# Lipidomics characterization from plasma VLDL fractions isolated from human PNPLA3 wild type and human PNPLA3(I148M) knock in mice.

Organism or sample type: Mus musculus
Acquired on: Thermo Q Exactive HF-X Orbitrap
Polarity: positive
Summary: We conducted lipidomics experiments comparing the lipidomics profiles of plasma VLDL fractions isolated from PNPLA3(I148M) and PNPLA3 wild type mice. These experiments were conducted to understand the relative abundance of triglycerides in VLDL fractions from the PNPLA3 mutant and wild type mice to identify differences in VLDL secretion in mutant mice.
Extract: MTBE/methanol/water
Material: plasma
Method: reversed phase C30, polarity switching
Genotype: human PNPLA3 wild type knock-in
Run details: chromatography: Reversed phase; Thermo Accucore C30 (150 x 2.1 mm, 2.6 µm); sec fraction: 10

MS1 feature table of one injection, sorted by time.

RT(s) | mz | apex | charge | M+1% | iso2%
778 | 708.5117 | 4.5e5 | - | - | -
778 | 749.5229 | 2.7e5 | - | - | -
778 | 833.5701 | 2.6e5 | 1 | 60 | -
778 | 231.1201 | 1.6e5 | - | - | -
778 | 356.9092 | 1.2e5 | - | - | -
778 | 313.1167 | 1.1e5 | - | - | -
779 | 722.5292 | 2.0e5 | - | - | -
779 | 222.1347 | 1.3e5 | - | - | -
779 | 333.2397 | 1.1e5 | - | - | -
779 | 287.1827 | 1.1e5 | - | - | -
779 | 766.5395 | 1.0e5 | - | - | -
780 | 792.5431 | 2.6e5 | - | - | -
780 | 778.5544 | 1.2e5 | - | - | -
780 | 629.5033 | 1.1e5 | - | - | -
781 | 294.9387 | 1.1e5 | - | - | -
782 | 802.4984 | 2.9e5 | 1 | 29 | -
782 | 701.4098 | 2.6e5 | - | - | -
782 | 709.5165 | 2.5e5 | - | - | -
782 | 302.3052 | 1.3e5 | - | - | -
782 | 323.2189 | 1.3e5 | - | - | -
782 | 240.1530 | 1.2e5 | - | - | -
782 | 345.0471 | 1.1e5 | - | - | -
782 | 230.1751 | 1.0e5 | - | - | -
783 | 235.1551 | 2.1e5 | - | - | -
783 | 245.1720 | 1.4e5 | - | - | -
783 | 220.9344 | 1.2e5 | - | - | -
786 | 497.4246 | 1.3e5 | - | - | -
787 | 638.6081 | 3.0e5 | - | - | -
787 | 721.5074 | 2.8e5 | - | - | -
787 | 341.2661 | 2.8e5 | - | - | -
787 | 443.3343 | 2.3e5 | - | - | -
787 | 231.0936 | 2.2e5 | - | - | -
787 | 289.1620 | 1.5e5 | - | - | -
787 | 265.2386 | 1.4e5 | - | - | -
787 | 366.1391 | 1.3e5 | - | - | -
788 | 243.1452 | 2.6e5 | - | - | -
788 | 307.2490 | 1.4e5 | - | - | -
789 | 770.6904 | 2.7e5 | - | - | -
789 | 725.6887 | 2.6e5 | - | - | -
789 | 231.1349 | 1.8e5 | - | - | -
789 | 395.3511 | 3.0e5 | - | - | -
789 | 243.1563 | 3.0e5 | - | - | -
789 | 339.1774 | 2.1e5 | - | - | -
789 | 734.5102 | 2.0e5 | - | - | -
789 | 224.1500 | 1.4e5 | - | - | -
790 | 739.5732 | 3.8e5 | - | - | -
790 | 753.2377 | 3.5e5 | - | - | -
790 | 223.0699 | 2.4e5 | - | - | -
790 | 415.2112 | 2.1e5 | - | - | -
790 | 258.1560 | 1.6e5 | - | - | -
791 | 911.5709 | 4.2e5 | - | - | -
791 | 224.9172 | 3.5e5 | - | - | -
791 | 797.6505 | 3.1e5 | - | - | -
791 | 814.7161 | 2.6e5 | - | - | -
791 | 761.6871 | 2.5e5 | - | - | -
791 | 891.6536 | 2.5e5 | - | - | -
791 | 466.4044 | 2.4e5 | - | - | -
791 | 838.5951 | 2.3e5 | - | - | -
791 | 249.1706 | 2.2e5 | - | - | -
791 | 265.0906 | 2.1e5 | - | - | -
791 | 726.6118 | 1.9e5 | - | - | -
791 | 381.1492 | 1.9e5 | - | - | -
791 | 591.5645 | 1.7e5 | - | - | -
791 | 1022.8553 | 1.6e5 | - | - | -
792 | 791.5681 | 3.5e5 | - | - | -
792 | 353.1546 | 2.7e5 | - | - | -
792 | 745.6911 | 2.3e5 | - | - | -
792 | 453.3253 | 2.2e5 | - | - | -
792 | 875.7572 | 2.1e5 | - | - | -
792 | 301.4883 | 1.8e5 | - | - | -
792 | 390.2977 | 1.5e5 | - | - | -
792 | 454.8147 | 1.4e5 | - | - | -
792 | 217.1201 | 1.4e5 | - | - | -
793 | 773.0889 | 4.3e5 | 2 | 55 | -
793 | 753.2225 | 3.2e5 | - | - | -
793 | 202.1437 | 2.8e5 | - | - | -
793 | 325.1615 | 2.5e5 | - | - | -
793 | 807.0837 | 1.7e5 | - | - | -
793 | 717.6140 | 1.5e5 | - | - | -
794 | 753.9874 | 3.5e5 | - | - | -
794 | 224.9219 | 2.6e5 | - | - | -
794 | 546.2855 | 1.8e5 | - | - | -
794 | 210.1602 | 1.8e5 | - | - | -
794 | 585.4771 | 1.8e5 | - | - | -
795 | 785.6858 | 3.0e5 | - | - | -
795 | 837.5625 | 2.0e5 | - | - | -
795 | 266.1475 | 1.9e5 | - | - | -
795 | 512.3012 | 1.7e5 | - | - | -
795 | 323.1454 | 1.5e5 | - | - | -
796 | 708.4935 | 2.4e5 | - | - | -
796 | 231.1591 | 1.9e5 | - | - | -
796 | 759.6720 | 3.3e5 | - | - | -
796 | 680.5773 | 2.8e5 | - | - | -
796 | 743.6773 | 2.7e5 | - | - | -
796 | 786.6834 | 2.7e5 | - | - | -
796 | 452.3579 | 1.6e5 | - | - | -
796 | 246.1206 | 1.4e5 | - | - | -
797 | 760.6663 | 3.3e5 | - | - | -
797 | 713.6555 | 2.2e5 | 1 | 64 | -
797 | 740.5774 | 1.9e5 | - | - | -
